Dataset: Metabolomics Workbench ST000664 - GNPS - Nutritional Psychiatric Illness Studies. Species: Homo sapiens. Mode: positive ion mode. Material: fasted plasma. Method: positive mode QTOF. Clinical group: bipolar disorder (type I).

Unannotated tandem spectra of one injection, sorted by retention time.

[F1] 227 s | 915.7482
strong (>30%): 378.289 557.441
medium (5-30%): 736.594
weak (<5%): 245.158 323.225 378.790 555.655 557.935 737.098 855.492 915.751

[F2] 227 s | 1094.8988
strong (>30%): 378.289 557.441 736.596
medium (5-30%): 915.744
weak (<5%): 342.311 359.314 360.313 376.338 377.341 557.934 735.663 737.096 915.777 1077.597

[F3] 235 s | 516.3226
strong (>30%): 323.226 457.282
medium (5-30%): 341.235 358.313 397.261 458.291 473.295 475.234
weak (<5%): 195.037 256.969 322.223 324.212 324.231 342.233 379.247 445.354 456.263 458.278 461.256 475.292 481.329 499.275

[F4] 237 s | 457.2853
strong (>30%): 323.226 457.282
medium (5-30%): 341.234 396.987 397.261
weak (<5%): 112.988 131.004 314.984 354.970 379.233

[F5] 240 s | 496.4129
strong (>30%): 283.176 419.351 461.361 479.380
medium (5-30%): 89.061 125.062 133.087 153.054 177.110 184.073 207.119 335.251 381.302 478.315 479.402
weak (<5%): 104.108 221.130 307.243 313.274 374.267 461.412 478.362

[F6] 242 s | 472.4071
strong (>30%): 59.062 413.264 472.403
medium (5-30%): 195.030 205.998 338.188 338.241 341.296 356.212 409.411 412.240 454.244 454.334 455.354
weak (<5%): 71.085 175.136 195.168 309.925 338.204 341.315 412.219 455.279

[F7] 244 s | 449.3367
strong (>30%): 59.062 449.338
weak (<5%): 116.969 195.037 238.958 414.324 414.343 431.357 431.376

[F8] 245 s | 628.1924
strong (>30%): 355.071 371.101 445.118 628.195
medium (5-30%): 207.030 223.064 267.000 281.051 297.085 341.016 429.089 611.188
weak (<5%): 73.050 149.044 171.076 221.088 225.040 241.072 285.010 415.249 474.198 593.156

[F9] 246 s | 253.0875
strong (>30%): 59.063 116.968 195.035
medium (5-30%): 134.978 253.090
weak (<5%): 88.937 114.953 152.989

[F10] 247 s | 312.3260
strong (>30%): 312.326
medium (5-30%): 118.086 295.187
weak (<5%): 57.074 116.112 133.098 221.115 249.186 294.194 295.222 295.248 295.261

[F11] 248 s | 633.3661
strong (>30%): 195.036
medium (5-30%): 269.997 557.396 575.421 616.177
weak (<5%): 116.970 184.076 372.106 575.390

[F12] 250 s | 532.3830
strong (>30%): 532.385
medium (5-30%): 129.055 177.166 195.034 195.177 307.304 313.264 325.312 370.328 447.081 452.413 497.369 515.374
weak (<5%): 55.067 57.072 85.104 107.086 109.099 259.151 313.285 454.182 515.348

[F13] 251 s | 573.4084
strong (>30%): 573.411
medium (5-30%): 59.063 161.133
weak (<5%): 116.970 119.085 133.064 133.099 175.112 195.036 195.052 217.024 397.192 397.225 411.037 439.243 499.179 513.177 513.300

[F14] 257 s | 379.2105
strong (>30%): 149.021 214.953 217.019 362.347 379.207
medium (5-30%): 113.130 121.029 154.929 195.030 256.963 256.996 257.971 258.955 276.959 276.991 316.028 318.959 319.037 344.317
weak (<5%): 55.056 59.063 71.086

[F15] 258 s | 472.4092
strong (>30%): 59.062 413.267 472.411
medium (5-30%): 323.955 338.189 338.244 351.257 352.263 454.248 455.401
weak (<5%): 338.208

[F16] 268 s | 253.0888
strong (>30%): 59.062 116.968 195.036
medium (5-30%): 134.978 253.087
weak (<5%): 88.937 114.951 152.988

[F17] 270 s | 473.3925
strong (>30%): 59.063 195.036 473.396
medium (5-30%): 237.081 279.095
weak (<5%): 116.967 151.081 201.044 237.091 293.177 324.976 390.959 390.982 413.274 413.321 413.339 455.299 455.383

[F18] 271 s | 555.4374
strong (>30%): 555.436
medium (5-30%): 59.063 356.072 372.097 372.112 390.971
weak (<5%): 208.036 217.011 223.065 224.068 266.999 323.242 355.077 371.110 391.002 478.393 491.474 495.214 495.255 504.082 538.333 546.830

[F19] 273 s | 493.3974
strong (>30%): 59.063 476.300 493.397
medium (5-30%): 308.114 363.179 364.170 433.017 452.291
weak (<5%): 149.027 156.118 195.035 238.986 239.004 252.048 299.102 307.112 377.277 420.211 420.229 420.244 432.959 476.267

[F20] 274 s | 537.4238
strong (>30%): 537.422
medium (5-30%): 59.062 200.043 281.046 282.054 386.310 504.103 520.140
weak (<5%): 148.067 195.030 195.036 223.063 239.006 343.187 361.324 417.150 477.283 477.841 479.369 479.396 502.357 519.211

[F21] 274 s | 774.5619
strong (>30%): 184.072 437.319 756.549 774.558
medium (5-30%): 436.312 437.440
weak (<5%): 100.113 376.283 377.288 435.923 633.525 712.473 715.475

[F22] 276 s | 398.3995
strong (>30%): 59.062 338.342 339.348 398.394
medium (5-30%): 60.062 268.268 303.303 321.323 322.310
weak (<5%): 69.070 83.085 95.090 111.081 121.102 128.108 137.131 143.123 149.135 168.145 254.243 304.306 322.328

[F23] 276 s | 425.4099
strong (>30%): 88.077 425.411
medium (5-30%): 59.064 70.063

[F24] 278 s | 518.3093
strong (>30%): 360.324 518.315
medium (5-30%): 180.977 458.296
weak (<5%): 152.124 181.021 195.033 198.985 458.247 476.301 483.353 483.366

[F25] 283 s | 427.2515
strong (>30%): 427.251
medium (5-30%): 164.985 179.002 194.996 247.066
weak (<5%): 180.981 192.979 197.014 205.016 232.986 233.014 261.080 263.059 263.065 277.074 279.085 329.140 344.978 355.865

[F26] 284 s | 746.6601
strong (>30%): 360.323 409.330
medium (5-30%): 746.655
weak (<5%): 184.071 429.371 729.520

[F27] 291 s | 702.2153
strong (>30%): 355.070 371.100 429.087 445.115 643.286 702.212
medium (5-30%): 207.030 223.060 267.001 281.051 297.081 341.018 359.028 415.024 644.293 667.169 685.187
weak (<5%): 315.097 324.981 463.140 519.110 643.337

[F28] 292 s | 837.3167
strong (>30%): 643.290 837.319
medium (5-30%): 217.016 719.271
weak (<5%): 217.108 661.284 777.223 777.306

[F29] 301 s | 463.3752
strong (>30%): 427.352 463.374
medium (5-30%): 125.062 179.065 281.054 342.031 403.360 428.261 428.356 428.365 430.100 445.381 446.117
weak (<5%): 71.088 127.038 165.095 167.069 179.073 389.313

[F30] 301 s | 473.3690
strong (>30%): 117.036 195.039 237.088 279.095 455.355
medium (5-30%): 59.062 116.960 293.007 313.264 313.284 316.986 455.335
weak (<5%): 57.070

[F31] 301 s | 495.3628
strong (>30%): 419.351 495.362
medium (5-30%): 125.060 153.055
weak (<5%): 59.061 141.054 157.044 169.047 237.157 335.257 363.327 375.328 381.347 413.280 435.351

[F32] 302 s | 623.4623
strong (>30%): 455.143 510.192 511.191 567.247 623.453
medium (5-30%): 59.063 117.009 210.189 223.051 224.058 273.217 336.173 337.197 399.060 429.218 454.129 486.380 563.366 566.229 566.247 567.278 593.292

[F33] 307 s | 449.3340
strong (>30%): 59.063
medium (5-30%): 178.106 195.031 414.358 429.389 429.405 431.386 431.404
weak (<5%): 71.090 116.972 164.108 165.116 195.039 255.008 255.043 255.091 330.939 373.068 389.350 400.312 403.178 416.370

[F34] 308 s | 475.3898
strong (>30%): 59.063 195.034 307.116 363.162 363.179
medium (5-30%): 135.095 214.950 251.044 256.977 295.193 355.223 415.142 419.221 419.250

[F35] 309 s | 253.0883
strong (>30%): 59.063 116.968 195.036
medium (5-30%): 134.979 253.090
weak (<5%): 88.937 114.953 152.988

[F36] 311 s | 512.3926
strong (>30%): 327.209 435.352 495.383 512.386
medium (5-30%): 89.060 163.073 333.318 381.325 391.339 407.345 449.355
weak (<5%): 161.093 177.115 319.339 375.316 421.360

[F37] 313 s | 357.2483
strong (>30%): 162.947 348.243 357.249
medium (5-30%): 86.095 118.920 236.234 264.269 355.139
weak (<5%): 57.071 59.063 104.107 121.098 125.001 136.927 180.954 184.066 217.019 222.029 254.155 294.220 348.263

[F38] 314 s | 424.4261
strong (>30%): 59.063 424.427
medium (5-30%): 239.151 406.281 407.330
weak (<5%): 133.089 153.000 177.119 230.248 406.250 407.347

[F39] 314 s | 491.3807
strong (>30%): 59.063 491.380
medium (5-30%): 59.079
weak (<5%): 116.967

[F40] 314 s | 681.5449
strong (>30%): 498.479 622.483 681.548
medium (5-30%): 59.063 387.199 433.151 527.187 608.388 621.309 639.325 664.446
weak (<5%): 331.128 429.379 468.480 468.509 495.259 498.452 509.172 552.350 583.240 622.460 639.302

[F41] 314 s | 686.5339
strong (>30%): 184.075 514.457 638.458 675.536
medium (5-30%): 253.080 492.483 676.546
weak (<5%): 59.063 195.041 431.078 474.470 645.312

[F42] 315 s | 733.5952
strong (>30%): 675.540
medium (5-30%): 184.073 733.600

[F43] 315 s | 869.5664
strong (>30%): 675.542
medium (5-30%): 184.074 869.567
weak (<5%): 481.395 657.545 697.516

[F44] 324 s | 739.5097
strong (>30%): 739.510
medium (5-30%): 503.301 540.471 680.438
weak (<5%): 162.955 184.074 185.081 444.196 444.218 556.439 556.468 664.444 664.467 721.543

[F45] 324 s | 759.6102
strong (>30%): 184.073 701.557
weak (<5%): 683.549

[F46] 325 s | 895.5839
strong (>30%): 701.554
medium (5-30%): 184.073 895.582
weak (<5%): 723.531

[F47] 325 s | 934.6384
strong (>30%): 934.634
medium (5-30%): 415.174 471.236 527.301 581.233 637.299 693.362 731.412 749.421 805.484
weak (<5%): 219.177 563.225 583.359 619.291 639.422 675.353 787.466 843.539 861.508 861.561 899.601 917.625

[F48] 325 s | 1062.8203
strong (>30%): 701.558 723.540 1062.828
medium (5-30%): 184.073 540.463 664.455 664.481 723.589 724.541
weak (<5%): 429.368 665.464 712.556 725.540

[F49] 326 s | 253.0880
strong (>30%): 59.063 116.968 195.037
medium (5-30%): 134.979 253.091
weak (<5%): 88.938 114.952 152.989

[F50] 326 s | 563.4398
strong (>30%): 563.434
medium (5-30%): 59.062 237.087 369.037 456.414 503.430
weak (<5%): 195.030 445.376 468.377

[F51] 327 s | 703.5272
strong (>30%): 184.074
medium (5-30%): 185.077 186.079
weak (<5%): 125.001 685.554 701.310

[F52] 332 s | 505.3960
strong (>30%): 59.063 505.397
medium (5-30%): 445.366
weak (<5%): 135.080 167.074 195.037 196.044 213.133 311.136 403.363 417.358 427.349 445.386 463.385 470.338 470.358

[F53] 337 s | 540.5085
strong (>30%): 327.203 540.506
medium (5-30%): 59.062 133.087 195.026 195.040 239.141 523.418
weak (<5%): 89.061

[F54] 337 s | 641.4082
strong (>30%): 195.036 371.056
medium (5-30%): 116.968 253.087 389.071 565.083 641.411
weak (<5%): 59.063 134.980 447.108 583.089

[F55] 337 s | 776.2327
strong (>30%): 355.069 371.098 776.230
medium (5-30%): 184.071 223.060 266.997 281.052 297.081 341.017 429.087 445.117 503.111 519.130 571.464 593.450 717.457 741.193
weak (<5%): 185.080 221.084 415.032 717.432 741.222

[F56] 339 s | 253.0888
strong (>30%): 59.063 116.969 195.037
medium (5-30%): 134.979
weak (<5%): 88.937 114.951 152.991

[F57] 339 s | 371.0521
strong (>30%): 116.968 195.035 371.055
medium (5-30%): 59.063 268.947 311.000 329.008 353.047
weak (<5%): 134.978 159.012 184.851 234.950 293.008 295.006

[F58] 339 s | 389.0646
strong (>30%): 195.035
medium (5-30%): 116.968 371.056 389.064
weak (<5%): 134.978 152.989 329.006

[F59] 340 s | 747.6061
strong (>30%): 184.074 689.560 747.606
weak (<5%): 125.001 465.338 465.359 546.531 671.551 689.613 729.582 729.622

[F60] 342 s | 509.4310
strong (>30%): 59.063 451.377 509.430
medium (5-30%): 151.074 262.251 263.250 273.169 335.256 390.965 391.307 448.974 450.913 474.356 491.457 492.281 496.884
weak (<5%): 165.093 195.035 265.181 390.982 448.990 451.030
